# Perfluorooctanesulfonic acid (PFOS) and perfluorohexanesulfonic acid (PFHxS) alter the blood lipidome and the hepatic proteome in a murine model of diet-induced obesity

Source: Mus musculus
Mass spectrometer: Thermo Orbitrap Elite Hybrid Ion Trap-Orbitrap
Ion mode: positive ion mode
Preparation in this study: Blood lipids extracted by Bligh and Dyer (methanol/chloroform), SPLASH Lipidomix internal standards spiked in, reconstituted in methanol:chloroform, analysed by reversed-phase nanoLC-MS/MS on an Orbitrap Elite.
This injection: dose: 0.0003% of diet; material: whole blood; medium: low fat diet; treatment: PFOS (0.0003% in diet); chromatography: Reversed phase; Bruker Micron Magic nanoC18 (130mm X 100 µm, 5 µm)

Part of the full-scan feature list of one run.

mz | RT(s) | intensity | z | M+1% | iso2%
569.314 | 1398 | 1.3e3 | - | - | -
525.288 | 1398 | 1.2e3 | - | - | -
479.748 | 1398 | 1.2e3 | - | - | -
613.341 | 1398 | 8.7e2 | - | - | -
391.150 | 1398 | 8.4e2 | - | - | -
476.238 | 1398 | 8.4e2 | 2 | 74 | -
608.847 | 1399 | 7.7e2 | - | - | -
414.080 | 1402 | 7.4e2 | - | - | -
566.428 | 1403 | 8.2e2 | - | - | -
652.145 | 1406 | 1.4e3 | - | - | -
432.090 | 1406 | 1.2e3 | - | - | -
428.891 | 1408 | 4.7e3 | - | - | -
452.870 | 1408 | 2.0e3 | - | - | -
450.873 | 1408 | 1.0e3 | - | - | -
433.889 | 1408 | 7.9e2 | - | - | -
803.425 | 1408 | 7.9e2 | - | - | -
473.215 | 1409 | 1.6e3 | - | - | -
382.220 | 1412 | 4.4e3 | 2 | 40 | -
413.077 | 1412 | 3.3e3 | - | - | -
495.197 | 1412 | 1.7e3 | - | - | -
399.246 | 1412 | 1.3e3 | 2 | 44 | -
435.220 | 1412 | 7.7e2 | - | - | -
780.459 | 1413 | 1.1e4 | 1 | 39 | 11
479.278 | 1413 | 6.6e3 | 2 | 42 | -
501.260 | 1413 | 5.5e3 | 2 | 40 | -
487.791 | 1413 | 4.7e3 | 2 | 55 | -
785.414 | 1413 | 4.5e3 | 1 | 44 | -
763.432 | 1413 | 4.5e3 | 1 | 38 | -
404.202 | 1413 | 4.4e3 | 2 | 33 | -
390.733 | 1413 | 3.4e3 | 2 | 38 | -
631.353 | 1413 | 3.3e3 | 1 | 30 | -
393.211 | 1413 | 3.1e3 | 2 | 42 | -
609.309 | 1413 | 3.0e3 | 1 | 28 | -
653.335 | 1413 | 2.8e3 | 1 | 40 | -
587.327 | 1413 | 2.5e3 | 1 | 37 | -
401.724 | 1413 | 2.1e3 | 2 | 57 | -
401.193 | 1413 | 1.7e3 | 2 | 54 | -
565.283 | 1413 | 1.7e3 | - | - | -
543.301 | 1413 | 1.7e3 | - | - | -
648.380 | 1413 | 1.6e3 | - | - | -
